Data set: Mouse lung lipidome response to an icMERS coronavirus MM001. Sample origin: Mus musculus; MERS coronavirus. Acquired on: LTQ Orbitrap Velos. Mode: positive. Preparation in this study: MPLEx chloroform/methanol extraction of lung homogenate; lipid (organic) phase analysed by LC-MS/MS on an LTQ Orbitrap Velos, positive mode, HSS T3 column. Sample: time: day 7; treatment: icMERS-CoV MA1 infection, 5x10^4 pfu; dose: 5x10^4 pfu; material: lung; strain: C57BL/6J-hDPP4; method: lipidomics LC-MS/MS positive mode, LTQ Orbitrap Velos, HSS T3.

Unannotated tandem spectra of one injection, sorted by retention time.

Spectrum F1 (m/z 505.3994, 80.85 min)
Dominant [over 60%]: 487.5531
Minor [5 to 25%]: 277.3304 417.4090 420.1590 431.3567 445.4992 447.2753 488.4904 496.1511 497.0239

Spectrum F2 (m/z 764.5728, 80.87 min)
Dominant [over 60%]: 746.8278 747.7653
Major [25 to 60%]: 623.5980 746.1305
Minor [5 to 25%]: 493.5252 676.4425 704.2731 704.8879 706.7245 729.7142

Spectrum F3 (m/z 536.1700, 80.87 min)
Dominant [over 60%]: 281.0509 299.0615
Major [25 to 60%]: 149.0447 415.0370 476.8692
Minor [5 to 25%]: 167.0553 341.0168 344.9765 359.0279 417.8564

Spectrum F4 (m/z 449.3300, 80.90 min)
Dominant [over 60%]: 290.1770 291.2329 431.4463
Major [25 to 60%]: 289.3308 309.2126 391.3006
Minor [5 to 25%]: 288.2006 307.2043 308.2934 432.4168

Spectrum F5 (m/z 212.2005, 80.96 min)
Dominant [over 60%]: 152.1422
Major [25 to 60%]: 194.2304
Minor [5 to 25%]: 141.1642 153.1341 154.1315 155.1655 170.1886 184.1331 195.1728
Trace [up to 5%]: 124.1265

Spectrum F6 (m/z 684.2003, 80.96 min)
Dominant [over 60%]: 355.0696 359.0281
Major [25 to 60%]: 149.0448 221.0841 225.0423 341.0178 429.0882
Minor [5 to 25%]: 239.0945 285.0094 299.0614

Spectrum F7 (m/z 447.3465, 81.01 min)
Dominant [over 60%]: 141.1255 289.1338
Major [25 to 60%]: 307.2229
Minor [5 to 25%]: 99.1026
Trace [up to 5%]: 148.9747 429.4575

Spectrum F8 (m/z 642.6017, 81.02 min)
Dominant [over 60%]: 642.5965
Trace [up to 5%]: 95.0856 97.1012 109.1013 121.1025 123.1169 255.2336 347.7011 497.5109 562.5958

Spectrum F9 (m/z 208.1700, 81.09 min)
Dominant [over 60%]: 208.1693
Trace [up to 5%]: 148.1117 166.0862 166.1225 166.1593 190.1583

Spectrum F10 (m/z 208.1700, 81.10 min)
Dominant [over 60%]: 116.1249 150.1184 191.2062
Minor [5 to 25%]: 111.1236 124.1552 138.0442 167.0051 176.2285 192.0292 206.1381

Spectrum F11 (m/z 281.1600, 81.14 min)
Dominant [over 60%]: 207.0949
Major [25 to 60%]: 205.1297 206.1350 263.2354
Minor [5 to 25%]: 149.0172 150.0390 150.9710 235.2209 264.3144
Trace [up to 5%]: 193.1672

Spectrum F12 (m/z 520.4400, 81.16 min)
Dominant [over 60%]: 502.5213 503.3844
Minor [5 to 25%]: 433.4668 435.2627 446.3863 447.4239 460.3963 461.3754 462.3670 485.4008

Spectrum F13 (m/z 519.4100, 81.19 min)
Dominant [over 60%]: 501.5047
Major [25 to 60%]: 461.4076
Minor [5 to 25%]: 313.2960 371.1934 443.4029 445.2700 459.2631 460.2375 483.5571 502.4398

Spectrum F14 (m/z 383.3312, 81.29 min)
Dominant [over 60%]: 365.3015
Major [25 to 60%]: 247.2460 323.2003 327.1125 366.2757
Minor [5 to 25%]: 301.2377 322.3556 325.1668 337.1808 347.3338

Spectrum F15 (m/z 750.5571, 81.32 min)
Dominant [over 60%]: 207.2259 215.7763 255.3059 280.2951 327.7961 434.0638 529.0661 624.0660 648.7805 706.2842

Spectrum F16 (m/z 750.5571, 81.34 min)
Dominant [over 60%]: 732.8400 733.7211
Major [25 to 60%]: 690.5630 732.1119
Minor [5 to 25%]: 390.3384 663.4614 665.3329 691.4694 692.5356 706.4954

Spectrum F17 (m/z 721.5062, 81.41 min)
Dominant [over 60%]: 661.4545 703.7931 704.7421
Major [25 to 60%]: 702.9957
Minor [5 to 25%]: 595.6049 633.5804 636.5701 647.5814 685.6060 705.7651

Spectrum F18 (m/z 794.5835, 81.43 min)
Dominant [over 60%]: 184.0730
Major [25 to 60%]: 109.1000 144.1639 293.1671 300.3054 309.0261 359.7044 382.7094 554.1535 586.1476

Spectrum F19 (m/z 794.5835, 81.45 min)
Dominant [over 60%]: 523.5443 776.6318
Major [25 to 60%]: 495.4083 521.5897 549.4915 777.7321
Minor [5 to 25%]: 653.6281 734.6094 735.9773 758.5635

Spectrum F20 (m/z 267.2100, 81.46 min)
Dominant [over 60%]: 267.2071
Major [25 to 60%]: 193.1698
Minor [5 to 25%]: 224.9788
Trace [up to 5%]: 98.9843 123.0806 169.0860 249.1982

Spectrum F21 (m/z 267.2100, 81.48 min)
Dominant [over 60%]: 193.1685 249.1885
Minor [5 to 25%]: 122.9963 169.0450 207.1081 209.1854 211.1586 231.2147 239.0380 250.1279

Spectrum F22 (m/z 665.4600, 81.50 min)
Dominant [over 60%]: 609.5298
Major [25 to 60%]: 647.6392
Minor [5 to 25%]: 553.4700 605.4913 608.5683 648.5886
Trace [up to 5%]: 552.4858 607.6116 629.9124 630.6893

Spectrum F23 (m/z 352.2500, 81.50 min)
Dominant [over 60%]: 95.0849 121.0884 123.0810 164.1068 222.1483 232.1332 270.2442 282.1590 334.1981 335.2909

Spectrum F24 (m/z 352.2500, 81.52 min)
Dominant [over 60%]: 334.3123
Major [25 to 60%]: 335.3926
Minor [5 to 25%]: 265.2171 267.1400 293.2948 294.1945 295.2993 306.3253 311.1500 316.3217

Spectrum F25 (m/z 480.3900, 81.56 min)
Dominant [over 60%]: 462.3661 463.4010
Minor [5 to 25%]: 168.0083 395.2635 420.2720 421.2823 422.2741 423.3198 438.3365 444.2986

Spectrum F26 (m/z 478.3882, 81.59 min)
Dominant [over 60%]: 419.8523
Major [25 to 60%]: 167.9935 360.8387
Minor [5 to 25%]: 121.0008 268.2921 285.7471 304.9073 322.9143 418.8510 454.4227

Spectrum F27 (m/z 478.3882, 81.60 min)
Dominant [over 60%]: 460.3732 461.3808
Major [25 to 60%]: 419.3451
Minor [5 to 25%]: 391.3913 404.4176 415.3385 418.4355 420.3459 421.3644 443.4188

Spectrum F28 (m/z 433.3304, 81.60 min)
Dominant [over 60%]: 98.9843
Minor [5 to 25%]: 149.0231 208.9530 210.9498 433.3368
Trace [up to 5%]: 154.1202

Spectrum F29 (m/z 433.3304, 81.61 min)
Dominant [over 60%]: 141.1431 275.1268 289.1092 320.9990
Major [25 to 60%]: 85.1177 127.1327 293.2171 307.2431 322.9875 415.3747

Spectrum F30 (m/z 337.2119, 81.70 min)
Dominant [over 60%]: 277.1752 319.2679
Minor [5 to 25%]: 179.1338 237.2141 249.2419 279.1667 291.2578 295.3022 301.3300 320.3379

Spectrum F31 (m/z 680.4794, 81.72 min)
Dominant [over 60%]: 662.6277 663.6301
Minor [5 to 25%]: 593.5502 595.4747 620.6764 622.6115 623.8892 624.5659 644.5983 645.6140

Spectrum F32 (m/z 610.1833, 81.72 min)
Dominant [over 60%]: 355.0697
Major [25 to 60%]: 221.0840 285.0096
Minor [5 to 25%]: 149.0448 239.0945 281.0510 283.2630 299.0617 400.9840 415.0366

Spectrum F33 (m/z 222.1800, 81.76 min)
Dominant [over 60%]: 204.2349
Major [25 to 60%]: 162.0909 163.2019 205.1407
Minor [5 to 25%]: 164.0769 177.1988 181.2148 194.1843 205.9518 207.1555

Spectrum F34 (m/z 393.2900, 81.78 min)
Dominant [over 60%]: 375.3837
Major [25 to 60%]: 149.0417 150.0251 151.0047 280.2175 281.2443 333.2256 376.4427
Minor [5 to 25%]: 263.2041 335.3042

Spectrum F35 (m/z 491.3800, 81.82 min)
Dominant [over 60%]: 95.0853 109.1011 123.0408 137.1320 195.0986 197.0780 211.0930 255.1201 403.1943 417.2195

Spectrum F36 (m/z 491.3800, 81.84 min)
Dominant [over 60%]: 473.4590
Major [25 to 60%]: 431.2671 433.3503 474.3974
Minor [5 to 25%]: 403.2400 432.3344 450.2991 455.4741 475.4186 483.0240

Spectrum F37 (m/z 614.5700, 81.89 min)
Dominant [over 60%]: 614.5656
Minor [5 to 25%]: 133.0860 227.2003 357.0681 359.0637
Trace [up to 5%]: 177.1120 341.2683 356.0713 358.0662 597.5623

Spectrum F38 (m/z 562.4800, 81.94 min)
Dominant [over 60%]: 123.1166
Major [25 to 60%]: 95.0856 102.1275 109.1016 123.0802 137.1319 232.8657 237.0898 260.9125 386.9229

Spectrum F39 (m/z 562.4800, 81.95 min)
Dominant [over 60%]: 544.4991 545.4949
Minor [5 to 25%]: 475.3622 477.2431 488.2969 502.4924 503.4319 504.3955 505.2860 527.6290

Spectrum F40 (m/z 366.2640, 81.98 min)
Dominant [over 60%]: 348.3468
Major [25 to 60%]: 309.1918
Minor [5 to 25%]: 109.1491 181.1633 281.2008 306.2784 308.2546 322.3505 324.2777 340.2222

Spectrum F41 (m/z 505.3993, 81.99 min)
Dominant [over 60%]: 487.5183
Minor [5 to 25%]: 417.4741 431.4651 443.4591 445.5032 447.3767 459.5284 469.7681 488.4893 497.3587

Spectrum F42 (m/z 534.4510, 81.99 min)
Dominant [over 60%]: 474.8698
Major [25 to 60%]: 136.8597 153.0229 160.9156 228.1000 350.6957

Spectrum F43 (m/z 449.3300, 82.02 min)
Dominant [over 60%]: 141.1187 290.2755 291.2116 431.4455
Major [25 to 60%]: 142.1799 389.3176 432.3517
Minor [5 to 25%]: 307.3786 308.3287 391.3518

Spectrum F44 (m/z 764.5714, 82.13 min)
Dominant [over 60%]: 746.9099 747.8213
Major [25 to 60%]: 493.5602 623.6835 704.6827 746.2864
Minor [5 to 25%]: 491.5042 679.7715 706.7095 729.7988

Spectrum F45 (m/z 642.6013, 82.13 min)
Dominant [over 60%]: 642.5964
Trace [up to 5%]: 95.0856 97.1012 123.1186 133.0873 194.1666 255.2314 323.8183 511.3948 624.6261

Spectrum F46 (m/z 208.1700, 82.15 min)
Dominant [over 60%]: 208.1693
Trace [up to 5%]: 148.1121 166.0865 166.1227 190.1585

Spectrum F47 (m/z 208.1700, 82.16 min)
Dominant [over 60%]: 190.0939 191.1175
Major [25 to 60%]: 148.1704 166.1325
Minor [5 to 25%]: 113.1008 149.0840 150.1978 162.1428 164.0947 165.1767

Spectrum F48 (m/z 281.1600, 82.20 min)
Dominant [over 60%]: 207.0723
Major [25 to 60%]: 206.1019 263.1969
Minor [5 to 25%]: 149.0772 150.1566 151.0954 205.1049 221.2279 239.2263 264.2783

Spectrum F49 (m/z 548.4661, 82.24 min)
Dominant [over 60%]: 95.0852 133.0860 306.1433
Major [25 to 60%]: 106.9522 155.1684 305.1356 337.3006 367.8101 429.0737 516.3568

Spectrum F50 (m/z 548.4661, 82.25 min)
Dominant [over 60%]: 530.5659 531.4254
Minor [5 to 25%]: 461.5324 488.3546 489.4300 490.4186 491.3115 512.4171 513.4457 529.7862

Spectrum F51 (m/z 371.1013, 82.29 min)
Dominant [over 60%]: 355.0914
Minor [5 to 25%]: 259.1916 353.2340
Trace [up to 5%]: 129.0189 147.0627 241.2604 268.2871 311.1755 313.1665

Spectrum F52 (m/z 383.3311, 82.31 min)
Dominant [over 60%]: 327.1736 365.3587
Major [25 to 60%]: 247.2546 323.2714 366.3406
Minor [5 to 25%]: 301.3427 324.2178 325.3152 328.2679 347.3568

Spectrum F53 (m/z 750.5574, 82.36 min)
Dominant [over 60%]: 109.1005 118.1056 198.8471 302.9415 320.6778 335.9755 672.5143 732.7764

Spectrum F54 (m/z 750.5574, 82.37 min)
Dominant [over 60%]: 732.7747 733.8300
Major [25 to 60%]: 731.9879
Minor [5 to 25%]: 390.4636 652.7596 662.6841 663.7053 665.6831 690.5919 692.6277

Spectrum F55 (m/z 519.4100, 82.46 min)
Dominant [over 60%]: 501.5804
Major [25 to 60%]: 459.4683
Minor [5 to 25%]: 195.1404 255.1966 313.2920 435.3009 445.4251 461.3210 483.7285 502.6104

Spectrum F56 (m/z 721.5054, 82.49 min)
Dominant [over 60%]: 703.7854
Major [25 to 60%]: 595.3706 661.5037 663.6971 702.9469 704.7012
Minor [5 to 25%]: 633.5476 636.4268 662.5665 686.5969

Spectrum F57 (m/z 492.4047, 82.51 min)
Dominant [over 60%]: 475.3986
Major [25 to 60%]: 433.3158 435.2885 476.3218
Minor [5 to 25%]: 361.2639 405.3575 434.1830 447.4191 448.5416 457.4312

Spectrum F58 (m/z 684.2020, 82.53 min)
Dominant [over 60%]: 341.0181 359.0282
Major [25 to 60%]: 149.0450 221.0841 225.0428 285.0099 355.0702
Minor [5 to 25%]: 239.0946 281.0514 299.0619

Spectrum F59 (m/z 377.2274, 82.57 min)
Dominant [over 60%]: 359.2956
Major [25 to 60%]: 317.1476 319.2220 345.3368 360.3132
Minor [5 to 25%]: 247.2350 279.1865 289.2891 327.3496 341.3069

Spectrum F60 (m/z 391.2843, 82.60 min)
Dominant [over 60%]: 149.0408 279.2065
Major [25 to 60%]: 113.0983
Minor [5 to 25%]: 167.0585 261.0733
Trace [up to 5%]: 259.9721 373.4560
